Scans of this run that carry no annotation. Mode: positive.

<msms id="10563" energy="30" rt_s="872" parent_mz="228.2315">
<Mz>53.9154 84.9602 110.9082 149.0595 193.1227 205.0397 228.2319</Mz>
<y>64 134 67 312 69 105 999</y>
</msms>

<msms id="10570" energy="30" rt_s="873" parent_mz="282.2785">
<Mz>105.9622 149.1330 213.2010 282.2790</Mz>
<y>93 92 447 999</y>
</msms>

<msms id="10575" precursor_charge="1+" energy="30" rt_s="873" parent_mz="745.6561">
<Mz>184.0730 302.7808 302.8026 384.3248 401.3525 435.1268 594.9196 641.0345 711.8934 711.9680</Mz>
<y>676 999 817 684 303 232 291 268 355 460</y>
</msms>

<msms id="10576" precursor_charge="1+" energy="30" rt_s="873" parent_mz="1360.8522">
<Mz>141.0156 302.7773 302.8018 311.3609 573.2757 712.0809 712.2308 994.7095 995.7170 999.7836 1072.2487 1157.7701 1165.9282 1360.8511</Mz>
<y>36 138 193 37 46 46 44 63 333 42 44 144 47 999</y>
</msms>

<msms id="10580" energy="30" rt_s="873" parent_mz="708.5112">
<Mz>68.9033 80.8873 85.0749 141.1519 183.9153 184.0730 194.1136 302.7822 302.8022 322.1519 380.8713 421.2364 495.2642 551.3265 702.6206</Mz>
<y>241 265 275 300 286 304 232 689 469 259 282 336 999 550 447</y>
</msms>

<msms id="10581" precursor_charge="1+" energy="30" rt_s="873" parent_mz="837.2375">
<Mz>62.0853 86.0968 88.9055 146.9815 175.0940 184.0733 210.7809 210.7875 210.7999 210.8102 302.7893 315.3127 357.0652 377.8594 481.3846 509.9242 632.5687 640.0533 654.5506 698.3860 704.0449</Mz>
<y>102 252 71 999 79 234 144 260 535 75 221 81 102 76 85 88 167 94 198 81 83</y>
</msms>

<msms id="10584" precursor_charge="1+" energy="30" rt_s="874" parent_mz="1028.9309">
<Mz>84.0915 105.0700 251.2672 302.7983 355.2983 384.3254 401.3519 596.7628 665.5988 686.2962 701.6135 772.7773</Mz>
<y>48 43 43 151 100 999 448 47 72 56 78 51</y>
</msms>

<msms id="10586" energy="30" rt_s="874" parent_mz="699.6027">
<Mz>85.9659 105.0703 114.9449 234.0681 290.8777 302.7942 307.7295 329.2901 340.0892 347.2386 533.0212 567.2202 568.6249</Mz>
<y>260 287 228 305 246 999 244 300 248 284 279 270 290</y>
</msms>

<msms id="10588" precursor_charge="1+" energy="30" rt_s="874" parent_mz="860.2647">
<Mz>302.7842 325.8463 346.8802 550.9058 731.5756 823.9632</Mz>
<y>999 317 329 293 357 281</y>
</msms>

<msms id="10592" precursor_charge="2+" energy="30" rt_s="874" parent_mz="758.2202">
<Mz>108.8578 131.9716 149.0449 167.0556 184.0731 232.6517 239.0941 275.1794 299.0610 302.7811 302.8014 359.0277 437.0380 617.4901 618.7750 730.1428 739.0148 1150.4120 1162.4098</Mz>
<y>31 30 37 41 999 37 63 31 201 59 68 90 33 32 31 34 37 40 33</y>
</msms>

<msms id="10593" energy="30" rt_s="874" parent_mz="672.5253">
<Mz>89.0600 172.1770 174.1608 214.8239 214.8357 277.0242 330.0181 412.1980 581.9479</Mz>
<y>769 350 400 999 697 386 444 388 451</y>
</msms>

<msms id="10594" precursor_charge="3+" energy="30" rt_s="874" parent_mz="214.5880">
<Mz>50.8821 79.8526 151.8351 157.2168 158.9872 177.8376 187.7952 188.5197 191.0237 272.2886 295.7914</Mz>
<y>519 498 516 484 487 473 503 465 999 533 592</y>
</msms>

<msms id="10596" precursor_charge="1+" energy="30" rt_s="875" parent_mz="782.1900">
<Mz>67.0852 86.0968 104.0841 108.9981 110.0753 145.9727 146.9818 184.0733 203.7791 204.1976 247.9179 255.9457 302.7830 302.8040 337.9747 555.4457 699.2596 702.4590 749.7776</Mz>
<y>151 151 137 133 162 151 346 999 149 144 148 131 525 303 136 150 149 184 170</y>
</msms>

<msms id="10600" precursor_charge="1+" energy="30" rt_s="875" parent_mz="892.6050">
<Mz>65.0220 81.0702 87.9141 94.0797 120.9925 184.0729 198.1357 291.0683 302.7765 302.7955 602.3196 698.7318 703.3895</Mz>
<y>260 271 241 219 240 470 225 253 277 999 211 222 359</y>
</msms>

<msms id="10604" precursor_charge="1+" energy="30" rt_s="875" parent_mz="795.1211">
<Mz>78.0714 98.8536 184.0727 197.1376 205.1758 244.9245 277.2940 302.7991 316.7809 371.8480 451.2840 451.3178 680.6033 701.6833</Mz>
<y>337 331 798 358 321 358 319 999 314 325 357 373 406 432</y>
</msms>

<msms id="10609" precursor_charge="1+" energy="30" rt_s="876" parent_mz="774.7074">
<Mz>74.0969 123.9861 184.0731 302.7928 384.3244 446.8253 474.3685 527.5801 633.5702</Mz>
<y>195 31 999 76 48 37 34 37 61</y>
</msms>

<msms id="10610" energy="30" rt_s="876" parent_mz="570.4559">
<Mz>59.0620 89.0600 106.9947 133.0856 177.1118 217.0054 302.7928 425.4821</Mz>
<y>242 834 266 922 325 271 999 248</y>
</msms>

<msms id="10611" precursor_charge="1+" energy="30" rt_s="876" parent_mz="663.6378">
<Mz>72.0491 77.9645 100.1124 202.7965 208.1552 222.7461 266.0138 302.7816 302.8017 364.3563 381.3833 437.0141 495.2649 656.7916</Mz>
<y>113 98 155 117 107 107 115 263 246 267 999 119 524 117</y>
</msms>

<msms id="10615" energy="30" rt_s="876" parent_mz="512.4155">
<Mz>89.0600 89.9919 133.0854 266.9478 286.0724 286.8183 296.0819 302.7869 352.8921 439.2903 504.4649</Mz>
<y>436 213 377 219 288 251 257 999 240 263 252</y>
</msms>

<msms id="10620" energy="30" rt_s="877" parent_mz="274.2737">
<Mz>164.1878 211.0261 211.0385 244.0967 274.2736</Mz>
<y>29 187 101 30 999</y>
</msms>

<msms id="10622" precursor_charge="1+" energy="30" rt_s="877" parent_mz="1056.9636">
<Mz>74.0969 113.9314 122.0078 138.0962 143.0585 146.0062 200.9409 245.8311 302.7878 311.8094 317.8091 350.3225 373.9427 384.3264 401.3509 471.1969 501.7327 699.8124 701.1998 1000.2094</Mz>
<y>999 331 300 343 263 296 313 314 893 300 329 341 342 503 422 360 303 330 381 372</y>
</msms>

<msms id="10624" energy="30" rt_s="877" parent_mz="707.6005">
<Mz>55.9768 81.0705 109.9683 184.0731 215.8809 243.9994 257.9810 259.8479 271.2470 302.7897 476.7916 556.0250 701.3452 707.6061</Mz>
<y>161 196 186 467 189 208 158 164 174 711 202 181 225 999</y>
</msms>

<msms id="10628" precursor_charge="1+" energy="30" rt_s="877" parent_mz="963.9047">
<Mz>100.1123 262.2803 302.7901 364.3575 381.3831 409.1370 557.8530 645.6276 704.5118</Mz>
<y>318 104 686 267 999 113 128 374 230</y>
</msms>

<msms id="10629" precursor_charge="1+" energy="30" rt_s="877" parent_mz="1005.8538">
<Mz>78.9869 84.8987 121.9936 191.1967 274.7234 302.7837 356.2756 705.5879 708.4390 1005.8566</Mz>
<y>102 99 111 112 110 244 107 397 112 999</y>
</msms>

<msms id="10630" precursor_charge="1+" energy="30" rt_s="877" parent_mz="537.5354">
<Mz>66.0619 85.9319 119.9361 156.0862 180.2096 210.7539 210.7769 281.2948 282.2787 295.8417 299.3041 302.7828 302.8009 362.9972 377.2340 490.9188 503.8450</Mz>
<y>95 107 82 107 101 128 106 235 999 119 122 144 110 115 87 97 118</y>
</msms>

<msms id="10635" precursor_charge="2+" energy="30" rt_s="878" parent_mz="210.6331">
<Mz>51.2148 55.6751 57.0892 62.6630 64.0535 77.1202 89.3233 105.0335 107.0704 123.0805 127.8640 128.0191 137.4554 142.3876 149.0596 154.4675 164.4820 206.1050 216.9880 263.1328 282.0293 302.7814 302.8012 312.8805</Mz>
<y>182 158 157 168 169 153 161 254 251 210 174 337 192 191 999 160 157 170 168 162 160 362 365 175</y>
</msms>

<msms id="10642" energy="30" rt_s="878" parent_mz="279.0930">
<Mz>55.8907 106.9016 122.9733 122.9787 127.9137 149.0230 158.9410 164.9321 213.2594 213.2732 279.0929</Mz>
<y>48 41 48 48 45 169 47 49 89 125 999</y>
</msms>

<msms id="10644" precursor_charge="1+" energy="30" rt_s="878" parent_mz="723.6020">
<Mz>108.0551 154.1455 163.0786 167.2109 208.1245 235.0285 284.0664 302.7841 302.8052 405.6726 412.7957 450.2726 495.2643 551.3256 711.2766 723.5999</Mz>
<y>63 53 54 61 58 60 60 403 106 62 61 69 200 77 144 999</y>
</msms>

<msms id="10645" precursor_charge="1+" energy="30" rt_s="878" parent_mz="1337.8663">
<Mz>126.0546 127.0834 138.0549 168.0652 204.0863 252.2685 258.0355 264.2686 282.2781 302.7914 352.9061 366.1374 368.7081 368.7923 465.7126 480.1386 491.8422 614.6211 701.3779</Mz>
<y>131 80 270 181 277 87 96 999 109 401 85 103 92 91 93 103 88 99 123</y>
</msms>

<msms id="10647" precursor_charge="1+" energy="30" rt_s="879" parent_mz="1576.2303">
<Mz>124.9996 184.0732 185.0765 211.1379 211.1505 302.7948</Mz>
<y>38 999 44 56 122 62</y>
</msms>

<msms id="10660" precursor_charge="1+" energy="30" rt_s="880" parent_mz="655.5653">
<Mz>67.0548 81.0704 83.0857 93.8858 95.0858 113.1192 119.0852 291.9472 302.7791 302.7990</Mz>
<y>478 455 559 382 733 409 411 471 639 999</y>
</msms>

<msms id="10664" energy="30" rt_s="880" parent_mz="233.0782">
<Mz>51.0625 98.1300 120.8561 150.9924 173.7877 218.0935 233.0781</Mz>
<y>461 480 486 518 512 526 999</y>
</msms>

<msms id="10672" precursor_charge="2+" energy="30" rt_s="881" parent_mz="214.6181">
<Mz>56.6130 62.0243 76.8590 79.3898 115.6514 126.3898 174.2833 191.0238 198.1494 204.0776 208.8040 223.2091</Mz>
<y>758 735 865 873 790 999 885 967 873 740 878 735</y>
</msms>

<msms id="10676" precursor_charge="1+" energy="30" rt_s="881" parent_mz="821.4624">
<Mz>95.8871 107.0281 126.8713 184.0730 255.9142 297.9254 302.7796 302.8010 344.1561 456.3172 658.5851 701.5807 702.7962 734.4039 750.2295</Mz>
<y>262 264 284 999 321 283 658 803 270 302 329 456 332 305 282</y>
</msms>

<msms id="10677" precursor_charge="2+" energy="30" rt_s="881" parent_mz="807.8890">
<Mz>137.7480 141.3369 146.9814 155.5116 156.4254 159.8044 162.9566 176.9832 184.0728 302.7926 452.1960 463.5185 624.5680 701.3967 748.5581 803.0229 833.4872 1369.9363</Mz>
<y>42 42 74 39 46 46 48 52 129 210 42 46 999 51 259 60 54 52</y>
</msms>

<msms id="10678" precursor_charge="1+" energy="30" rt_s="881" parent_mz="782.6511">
<Mz>55.0803 67.9526 71.0500 86.0970 93.9636 117.0795 146.9814 163.9816 163.9998 184.0732 184.7840 262.2523 280.2625 302.7799 302.8000 327.7080 379.2115 474.0621 515.2217 593.8224</Mz>
<y>153 148 137 180 131 152 410 142 164 999 137 982 155 259 325 169 154 143 174 163</y>
</msms>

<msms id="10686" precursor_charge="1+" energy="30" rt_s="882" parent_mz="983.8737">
<Mz>105.0699 122.0961 131.0854 272.2003 302.7877 355.2982 367.2981 384.3253 401.3521 701.3234</Mz>
<y>30 35 44 36 99 116 38 999 319 43</y>
</msms>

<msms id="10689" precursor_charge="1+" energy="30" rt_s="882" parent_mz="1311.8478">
<Mz>126.0551 156.9881 178.9735 180.8360 204.0863 215.9738 217.7618 252.2684 264.2684 264.8257 282.2786 302.7950 449.1602</Mz>
<y>227 78 90 80 129 84 90 100 999 88 129 264 82</y>
</msms>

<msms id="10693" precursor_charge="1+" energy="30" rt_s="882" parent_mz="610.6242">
<Mz>145.1415 186.9811 281.2943 282.2787 299.3053 302.7796 302.8004 309.3269 310.3102 355.0681 397.3145 525.0882</Mz>
<y>183 183 530 916 352 440 707 266 999 276 203 226</y>
</msms>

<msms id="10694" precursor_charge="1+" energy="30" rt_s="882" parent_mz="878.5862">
<Mz>86.0968 117.0767 117.0937 146.9816 281.2605 302.7852 687.9879 698.7332 701.9595 775.0536</Mz>
<y>296 258 302 999 296 953 324 344 530 349</y>
</msms>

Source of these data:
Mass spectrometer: Thermo Q Exactive HF-X Orbitrap
Preparation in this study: Cells treated 24 h, MTBE/methanol lipid extraction with SPLASH LIPIDOMIX internal standard; reversed phase C30 LC, Q Exactive HF-X, polarity switching, MS 200-1400 m/z.
Run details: run type: pooled QC; method: data-dependent MS2, positive mode; chromatography: Reversed phase; Thermo Accucore C30 (150 x 2.1mm,2.6um); material: Hep3B Cells
Title: Hep3B PNPLA3 wild type and PNPLA3(I148M) lipidomics
